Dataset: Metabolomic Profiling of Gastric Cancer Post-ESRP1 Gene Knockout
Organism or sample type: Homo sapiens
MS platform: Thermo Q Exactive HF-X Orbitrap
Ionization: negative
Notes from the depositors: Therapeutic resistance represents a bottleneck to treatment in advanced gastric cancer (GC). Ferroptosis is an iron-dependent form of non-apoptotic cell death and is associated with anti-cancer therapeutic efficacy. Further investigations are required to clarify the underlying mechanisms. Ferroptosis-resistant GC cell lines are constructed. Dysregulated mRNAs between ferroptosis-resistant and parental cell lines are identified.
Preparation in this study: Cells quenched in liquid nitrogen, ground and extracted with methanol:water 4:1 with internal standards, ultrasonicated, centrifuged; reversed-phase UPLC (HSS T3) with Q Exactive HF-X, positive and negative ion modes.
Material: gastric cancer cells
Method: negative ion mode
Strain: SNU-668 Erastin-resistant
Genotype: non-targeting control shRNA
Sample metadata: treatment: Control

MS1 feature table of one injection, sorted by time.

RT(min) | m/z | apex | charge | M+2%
0.84 | 662.101 | 1.4e6 | - | -
0.85 | 112.985 | 2.6e6 | - | -
0.85 | 720.060 | 6.7e5 | - | -
0.85 | 290.919 | 4.7e5 | - | -
0.85 | 140.917 | 4.4e5 | - | -
0.85 | 114.933 | 3.7e5 | - | -
0.86 | 131.082 | 1.7e6 | - | -
0.86 | 232.047 | 3.2e5 | - | -
0.86 | 336.042 | 2.9e5 | - | -
0.87 | 132.029 | 3.2e6 | - | -
0.87 | 302.899 | 6.2e5 | - | -
0.87 | 288.816 | 4.7e5 | - | -
0.87 | 226.012 | 2.9e5 | - | -
0.88 | 92.024 | 3.4e6 | 1 | -
0.88 | 192.989 | 2.4e6 | 1 | 33
0.88 | 136.027 | 1.6e6 | - | -
0.88 | 286.925 | 1.4e6 | - | -
0.88 | 250.948 | 1.1e6 | - | -
0.88 | 185.993 | 1.1e6 | - | -
0.88 | 203.018 | 8.9e5 | - | -
0.88 | 220.032 | 7.8e5 | - | -
0.88 | 247.045 | 7.5e5 | - | -
0.88 | 233.008 | 6.8e5 | - | -
0.88 | 208.963 | 6.5e5 | - | -
0.88 | 266.922 | 5.6e5 | - | -
0.88 | 247.994 | 4.4e5 | - | -
0.88 | 181.036 | 3.8e5 | - | -
0.88 | 292.072 | 3.6e5 | - | -
0.88 | 201.967 | 3.3e5 | - | -
0.89 | 131.045 | 2.3e6 | - | -
0.89 | 288.922 | 1.4e6 | - | -
0.89 | 304.896 | 7.0e5 | - | -
0.89 | 252.945 | 6.9e5 | - | -
0.89 | 268.919 | 4.3e5 | - | -
0.89 | 187.990 | 4.3e5 | - | -
0.90 | 312.949 | 6.4e5 | - | -
0.90 | 160.061 | 5.6e5 | - | -
0.90 | 288.120 | 4.1e5 | - | -
0.90 | 254.990 | 4.0e5 | - | -
0.90 | 372.104 | 3.5e5 | - | -
0.90 | 260.977 | 3.3e5 | - | -
0.91 | 189.004 | 4.4e5 | - | -
0.91 | 302.101 | 3.0e5 | - | -
0.92 | 189.988 | 4.0e5 | - | -
0.92 | 197.970 | 2.9e5 | - | -
0.93 | 132.945 | 2.6e6 | - | -
0.93 | 228.064 | 1.7e6 | - | -
0.93 | 102.956 | 3.7e6 | - | -
0.93 | 172.962 | 3.2e5 | - | -
0.94 | 145.061 | 1.1e6 | - | -
0.94 | 377.033 | 3.9e5 | - | -
0.95 | 130.050 | 3.1e6 | - | -
0.96 | 333.094 | 2.1e6 | 1 | -
0.96 | 219.013 | 3.3e5 | - | -
0.96 | 174.977 | 1.3e6 | - | -
0.96 | 270.985 | 5.8e5 | - | -
0.96 | 272.843 | 3.9e5 | - | -
0.96 | 117.043 | 2.9e5 | - | -
0.97 | 132.029 | 3.2e6 | - | -
0.97 | 210.981 | 5.7e5 | - | -
0.98 | 249.003 | 7.2e5 | - | -
0.98 | 286.959 | 3.2e5 | - | -
0.99 | 108.019 | 1.4e6 | - | -
0.99 | 152.022 | 1.2e6 | 1 | -
0.99 | 269.053 | 3.0e5 | - | -
1.00 | 80.974 | 3.3e6 | - | -
1.00 | 176.974 | 4.5e5 | - | -
1.00 | 188.999 | 4.0e5 | - | -
1.00 | 290.071 | 3.2e5 | - | -
1.00 | 311.049 | 3.1e5 | - | -
1.01 | 196.959 | 3.5e5 | - | -
1.02 | 110.024 | 2.8e6 | - | -
1.02 | 73.028 | 1.2e6 | - | -
1.02 | 361.089 | 7.8e5 | - | -
1.02 | 122.024 | 4.5e5 | - | -
1.02 | 80.974 | 3.6e6 | - | -
1.02 | 236.978 | 7.3e5 | - | -
1.02 | 99.008 | 5.9e5 | - | -
1.02 | 200.056 | 5.2e5 | - | -
1.02 | 140.034 | 4.3e5 | - | -
1.02 | 152.034 | 4.2e5 | - | -
1.03 | 341.039 | 3.2e6 | - | -
1.03 | 289.068 | 2.6e6 | - | -
1.03 | 104.034 | 1.2e6 | - | -
1.04 | 132.029 | 3.8e6 | 1 | -
1.04 | 110.024 | 2.8e6 | 1 | -
1.04 | 131.045 | 2.4e6 | - | -
1.04 | 462.003 | 4.6e5 | - | -
1.04 | 440.021 | 4.4e5 | - | -
1.04 | 196.061 | 3.5e5 | - | -
1.05 | 358.018 | 1.3e6 | 1 | -
1.05 | 181.069 | 1.0e6 | - | -
1.05 | 89.020 | 3.5e5 | - | -
1.05 | 415.976 | 3.4e5 | - | -
1.05 | 342.044 | 3.7e6 | 1 | -
1.05 | 238.025 | 2.4e6 | - | -
1.05 | 90.027 | 2.1e6 | - | -
1.05 | 240.051 | 1.7e6 | 1 | -
1.05 | 145.061 | 1.4e6 | - | -
1.05 | 176.935 | 1.3e6 | - | -
1.05 | 300.025 | 9.4e5 | - | -
1.05 | 306.058 | 7.7e5 | - | -
1.05 | 315.999 | 5.5e5 | - | -
1.05 | 360.141 | 3.4e5 | - | -
1.05 | 373.958 | 3.4e5 | - | -
1.06 | 321.049 | 7.0e5 | - | -
1.06 | 135.894 | 5.5e5 | - | -
1.06 | 199.072 | 4.4e5 | - | -
1.06 | 112.895 | 4.3e5 | - | -
1.06 | 400.003 | 4.0e5 | - | -
1.06 | 477.977 | 3.4e5 | - | -
1.06 | 284.041 | 3.3e5 | - | -
1.06 | 352.861 | 3.0e5 | - | -
1.06 | 108.901 | 3.3e6 | - | -
1.06 | 253.999 | 1.3e6 | 1 | 43
1.06 | 248.054 | 7.9e5 | - | -
1.06 | 216.043 | 5.0e5 | - | -
1.06 | 313.955 | 3.6e5 | - | -
1.06 | 314.905 | 3.4e5 | - | -
1.06 | 218.066 | 3.0e5 | - | -
1.07 | 131.082 | 2.0e6 | 1 | -
1.07 | 136.891 | 1.4e6 | - | -
1.07 | 246.109 | 8.0e5 | - | -
1.07 | 240.022 | 7.5e5 | - | -
1.07 | 217.083 | 5.9e5 | - | -
1.07 | 119.049 | 3.3e5 | - | -
1.07 | 80.974 | 3.7e6 | - | -
1.07 | 285.073 | 7.9e5 | - | -
1.08 | 303.083 | 1.9e6 | - | -
1.08 | 153.868 | 1.2e6 | - | -
1.08 | 311.958 | 5.1e5 | - | -
1.08 | 205.839 | 4.5e5 | - | -
1.08 | 295.984 | 3.6e5 | - | -
1.08 | 229.083 | 3.1e5 | - | -
1.08 | 108.901 | 3.4e6 | - | -
1.08 | 195.810 | 1.5e6 | - | -
1.08 | 231.098 | 5.8e5 | - | -
1.08 | 325.065 | 4.5e5 | - | -
1.08 | 131.053 | 4.4e5 | - | -
1.08 | 190.892 | 3.3e5 | - | -
1.08 | 332.845 | 3.1e5 | - | -
1.08 | 166.027 | 2.9e5 | - | -
1.09 | 207.836 | 4.4e5 | - | -
1.09 | 96.951 | 8.8e5 | - | -
1.10 | 197.807 | 1.7e6 | - | -
1.10 | 158.846 | 4.0e5 | - | -
1.11 | 199.804 | 8.0e5 | - | -
1.11 | 170.832 | 4.6e5 | - | -
1.11 | 168.835 | 3.5e5 | - | -
1.11 | 155.865 | 7.8e5 | - | -
1.11 | 157.862 | 4.6e5 | - | -
1.11 | 188.009 | 3.1e5 | - | -
1.11 | 90.986 | 6.0e5 | - | -
1.12 | 132.029 | 2.5e6 | - | -
1.12 | 164.835 | 1.8e6 | - | -
1.13 | 200.921 | 3.2e5 | - | -
1.13 | 96.986 | 6.6e5 | - | -
1.13 | 91.018 | 6.0e5 | - | -
1.13 | 284.775 | 3.1e5 | - | -
1.13 | 96.972 | 2.9e5 | - | -
1.13 | 108.901 | 3.3e6 | - | -
1.13 | 154.918 | 5.7e5 | - | -
1.13 | 257.078 | 3.5e5 | - | -
1.15 | 224.010 | 3.7e5 | - | -
1.15 | 121.943 | 3.0e5 | - | -
1.17 | 90.027 | 2.1e6 | - | -
1.17 | 104.953 | 1.5e6 | - | -
1.17 | 234.038 | 5.0e5 | - | -
1.17 | 89.040 | 3.2e5 | - | -
1.17 | 131.045 | 1.7e6 | - | -
1.18 | 119.946 | 7.9e5 | - | -
1.18 | 108.901 | 3.1e6 | - | -
1.18 | 131.090 | 5.9e5 | - | -
1.19 | 132.029 | 2.0e6 | - | -
1.19 | 120.927 | 4.5e5 | - | -
1.19 | 131.045 | 1.7e6 | - | -
1.19 | 188.045 | 5.7e5 | - | -
1.19 | 115.020 | 2.9e5 | - | -
1.20 | 333.094 | 1.3e6 | - | -
1.20 | 198.074 | 1.0e6 | 1 | -
1.20 | 104.034 | 1.1e6 | - | -
1.21 | 108.901 | 3.0e6 | - | -
1.21 | 128.959 | 1.6e6 | - | -
1.21 | 172.985 | 4.0e5 | - | -
1.21 | 104.953 | 1.7e6 | - | -
1.21 | 242.101 | 8.0e5 | - | -
1.22 | 157.011 | 2.9e6 | 1 | -
1.22 | 148.979 | 1.4e6 | - | -
1.23 | 201.037 | 3.2e6 | 1 | -
1.24 | 180.972 | 3.2e5 | - | -
1.24 | 118.930 | 1.3e6 | - | -
1.24 | 174.001 | 9.1e5 | - | -
1.24 | 171.946 | 7.9e5 | - | -
1.24 | 222.915 | 3.0e5 | - | -
1.25 | 164.956 | 2.0e6 | - | -
1.26 | 180.930 | 4.9e5 | - | -
1.26 | 218.066 | 3.3e5 | - | -
1.27 | 170.943 | 3.5e5 | - | -
1.27 | 186.045 | 3.2e5 | - | -
1.27 | 187.041 | 1.2e6 | - | -
1.29 | 108.901 | 3.0e6 | - | -
1.29 | 161.993 | 3.3e5 | - | -
1.29 | 243.968 | 5.1e5 | - | -
1.29 | 132.029 | 2.3e6 | - | -
1.30 | 132.945 | 2.1e6 | - | -
1.30 | 124.006 | 4.8e5 | - | -
1.31 | 131.045 | 1.8e6 | - | -
1.31 | 164.956 | 1.7e6 | - | -
1.32 | 108.901 | 3.1e6 | - | -
1.32 | 134.942 | 8.9e5 | - | -
1.32 | 199.072 | 4.9e5 | - | -
1.32 | 134.864 | 3.4e5 | - | -
1.33 | 195.810 | 1.9e6 | - | -
1.33 | 82.971 | 1.5e6 | - | -
1.33 | 132.029 | 2.4e6 | - | -
1.33 | 132.945 | 2.4e6 | - | -
1.34 | 80.974 | 3.3e6 | - | -
1.35 | 161.045 | 5.2e5 | - | -
1.35 | 460.027 | 3.5e5 | - | -
1.36 | 298.069 | 3.7e6 | 1 | -
1.36 | 187.108 | 3.3e6 | 1 | -
1.36 | 282.084 | 2.5e6 | 1 | -
1.36 | 335.061 | 2.3e6 | 1 | -
1.36 | 211.001 | 2.0e6 | - | -
1.36 | 341.006 | 1.7e6 | 1 | 38
1.36 | 387.032 | 1.7e6 | 1 | -
1.36 | 359.157 | 1.5e6 | 1 | -
1.36 | 263.070 | 1.1e6 | - | -
1.36 | 125.035 | 8.9e5 | - | -
1.36 | 201.087 | 8.8e5 | - | -
1.36 | 557.135 | 8.7e5 | - | -
1.36 | 274.141 | 8.6e5 | - | -
1.36 | 535.153 | 8.4e5 | - | -
1.36 | 259.130 | 7.7e5 | - | -
1.36 | 384.032 | 7.5e5 | - | -
1.36 | 302.135 | 7.4e5 | - | -
1.36 | 628.069 | 7.2e5 | - | -
1.36 | 288.120 | 7.2e5 | - | -
1.36 | 201.124 | 6.9e5 | - | -
1.36 | 373.172 | 6.8e5 | - | -
1.36 | 403.007 | 6.6e5 | - | -
1.36 | 651.096 | 6.5e5 | - | -
1.36 | 318.061 | 6.4e5 | - | -
1.36 | 382.990 | 6.2e5 | - | -
1.36 | 404.014 | 6.2e5 | - | -
1.36 | 263.044 | 5.9e5 | - | -
1.36 | 331.162 | 5.6e5 | - | -
1.36 | 351.034 | 5.4e5 | - | -
1.36 | 301.151 | 5.3e5 | - | -
1.36 | 237.088 | 5.3e5 | - | -
1.36 | 364.118 | 5.3e5 | - | -
1.36 | 398.964 | 5.2e5 | - | -
1.36 | 245.060 | 5.1e5 | - | -
1.36 | 304.151 | 5.1e5 | - | -
1.36 | 615.094 | 5.0e5 | - | -
1.36 | 384.987 | 4.7e5 | - | -
1.36 | 316.151 | 4.7e5 | - | -
1.36 | 408.152 | 4.6e5 | - | -
1.36 | 360.141 | 4.5e5 | - | -
1.36 | 400.961 | 4.0e5 | - | -
1.36 | 320.051 | 3.8e5 | - | -
1.36 | 319.108 | 3.8e5 | - | -
1.36 | 345.177 | 3.8e5 | - | -
1.36 | 288.156 | 3.8e5 | - | -
1.36 | 667.091 | 3.7e5 | - | -
1.36 | 381.140 | 3.7e5 | - | -
1.36 | 630.130 | 3.7e5 | - | -
1.36 | 92.024 | 3.6e5 | - | -
1.36 | 379.087 | 3.4e5 | - | -
1.36 | 330.069 | 3.3e5 | - | -
1.36 | 388.183 | 3.2e5 | - | -
1.36 | 548.102 | 3.1e5 | - | -
1.36 | 573.108 | 3.1e5 | - | -
1.36 | 302.066 | 3.0e5 | - | -
1.36 | 160.043 | 3.0e5 | - | -
1.36 | 314.172 | 3.0e5 | - | -
1.36 | 466.014 | 2.9e5 | - | -
1.36 | 134.894 | 2.9e6 | - | -
1.36 | 268.070 | 1.3e6 | - | -
1.36 | 136.891 | 9.8e5 | - | -
1.36 | 332.146 | 9.5e5 | - | -
1.36 | 571.130 | 4.5e5 | - | -
1.36 | 244.130 | 4.2e5 | - | -
1.36 | 142.050 | 3.7e5 | - | -
1.36 | 278.114 | 3.5e5 | - | -
1.36 | 160.061 | 3.4e5 | - | -
1.36 | 420.009 | 2.9e5 | - | -
1.37 | 135.894 | 3.3e5 | - | -
1.37 | 391.938 | 3.1e5 | - | -
1.37 | 352.115 | 3.0e5 | - | -
1.38 | 153.868 | 9.4e5 | - | -
1.38 | 155.865 | 6.0e5 | - | -
1.38 | 132.945 | 2.1e6 | - | -
1.38 | 132.867 | 5.5e5 | - | -
1.39 | 164.835 | 1.4e6 | - | -
1.39 | 96.987 | 6.1e5 | - | -
1.39 | 96.952 | 5.7e5 | - | -
1.39 | 251.078 | 7.5e5 | - | -
1.39 | 628.055 | 4.4e5 | - | -
1.39 | 199.804 | 1.2e6 | - | -
1.40 | 462.066 | 2.7e6 | 1 | -
1.40 | 197.807 | 2.5e6 | - | -
1.40 | 132.945 | 1.9e6 | - | -
1.40 | 484.048 | 6.6e5 | - | -
1.40 | 158.846 | 3.4e5 | - | -
1.41 | 89.038 | 6.3e5 | - | -
1.41 | 230.529 | 3.6e5 | - | -
1.41 | 132.029 | 1.9e6 | - | -
1.41 | 293.054 | 1.7e6 | 1 | 35
1.42 | 115.039 | 4.4e5 | - | -
1.43 | 257.078 | 7.4e5 | 1 | -
1.44 | 80.974 | 2.8e6 | - | -
1.45 | 131.034 | 1.0e6 | - | -
1.46 | 108.901 | 2.5e6 | - | -
1.46 | 207.836 | 8.8e5 | - | -
1.46 | 96.951 | 5.4e5 | - | -
1.47 | 131.045 | 1.3e6 | - | -
1.47 | 205.839 | 9.1e5 | - | -
1.47 | 243.968 | 5.1e5 | - | -
1.47 | 96.986 | 4.7e5 | - | -
1.47 | 104.953 | 1.5e6 | - | -
1.48 | 96.987 | 4.6e5 | - | -
1.49 | 108.901 | 2.5e6 | - | -
1.50 | 209.833 | 3.3e5 | - | -
1.51 | 128.959 | 1.4e6 | - | -
1.51 | 89.008 | 7.7e5 | - | -
1.52 | 80.974 | 2.9e6 | - | -
1.52 | 158.978 | 1.4e6 | - | -
1.52 | 131.045 | 1.3e6 | - | -
1.52 | 104.953 | 1.4e6 | - | -
1.52 | 132.945 | 1.4e6 | - | -
1.52 | 201.037 | 9.6e5 | - | -
1.52 | 174.001 | 4.8e5 | - | -
1.53 | 89.039 | 8.3e5 | - | -
1.53 | 89.020 | 4.1e5 | - | -
1.54 | 132.029 | 1.5e6 | - | -
1.55 | 158.978 | 1.4e6 | - | -
1.55 | 187.041 | 1.1e6 | - | -
1.55 | 215.868 | 3.8e5 | - | -
1.55 | 213.889 | 6.0e5 | - | -
1.55 | 159.859 | 3.5e5 | - | -
1.55 | 128.891 | 3.0e5 | - | -
1.56 | 80.974 | 2.4e6 | - | -
1.56 | 128.959 | 1.3e6 | - | -
1.57 | 158.978 | 1.5e6 | - | -
1.57 | 146.970 | 3.4e5 | - | -
1.57 | 168.835 | 2.9e5 | - | -
1.57 | 148.979 | 1.2e6 | - | -
1.57 | 157.862 | 5.8e5 | - | -
1.57 | 215.886 | 4.3e5 | - | -
1.58 | 157.011 | 1.8e6 | - | -
1.58 | 341.027 | 4.9e5 | - | -
1.59 | 80.974 | 2.3e6 | - | -
1.59 | 132.029 | 1.6e6 | - | -
1.59 | 116.071 | 6.7e5 | - | -
1.59 | 96.986 | 4.4e5 | - | -
1.59 | 284.072 | 5.3e5 | - | -
1.59 | 172.985 | 3.9e5 | - | -
1.59 | 182.946 | 3.0e5 | - | -
1.60 | 171.946 | 8.4e5 | - | -
1.60 | 192.975 | 3.6e5 | - | -
1.61 | 158.978 | 1.5e6 | - | -
1.61 | 80.974 | 2.0e6 | - | -
1.61 | 170.832 | 4.7e5 | - | -
1.63 | 295.093 | 5.2e5 | - | -
1.65 | 90.027 | 1.9e6 | - | -
1.65 | 263.026 | 3.4e5 | - | -
1.66 | 283.083 | 4.2e5 | - | -
1.66 | 96.951 | 3.7e5 | - | -
1.66 | 265.023 | 3.5e5 | - | -
1.66 | 281.116 | 3.2e5 | - | -
1.66 | 237.090 | 1.7e6 | - | -
1.66 | 273.055 | 5.6e5 | - | -
1.66 | 229.058 | 4.0e5 | - | -
1.66 | 294.975 | 2.9e5 | - | -
1.67 | 170.106 | 1.4e6 | - | -
1.67 | 253.064 | 4.9e5 | - | -
1.68 | 108.901 | 1.8e6 | - | -
1.69 | 130.086 | 2.2e6 | - | -
1.69 | 152.076 | 4.9e5 | - | -
1.69 | 117.055 | 2.8e5 | - | -
1.69 | 80.974 | 2.0e6 | - | -
1.70 | 227.061 | 1.1e6 | - | -
1.70 | 115.020 | 4.6e5 | - | -
1.70 | 102.956 | 3.5e6 | - | -
1.70 | 259.991 | 4.4e5 | - | -
1.71 | 191.082 | 3.0e5 | - | -
1.72 | 168.096 | 3.6e5 | - | -
1.72 | 133.013 | 9.5e5 | - | -
1.72 | 238.004 | 5.7e5 | - | -
1.73 | 132.029 | 1.4e6 | - | -
1.73 | 130.086 | 2.1e6 | - | -
1.73 | 176.038 | 3.4e5 | - | -
1.74 | 351.132 | 5.3e5 | - | -
1.74 | 171.007 | 4.6e5 | - | -
1.74 | 356.164 | 3.1e5 | - | -
1.74 | 270.020 | 4.4e5 | - | -
1.74 | 147.044 | 1.1e6 | - | -
1.74 | 268.023 | 8.1e5 | - | -
1.74 | 284.030 | 3.0e5 | - | -
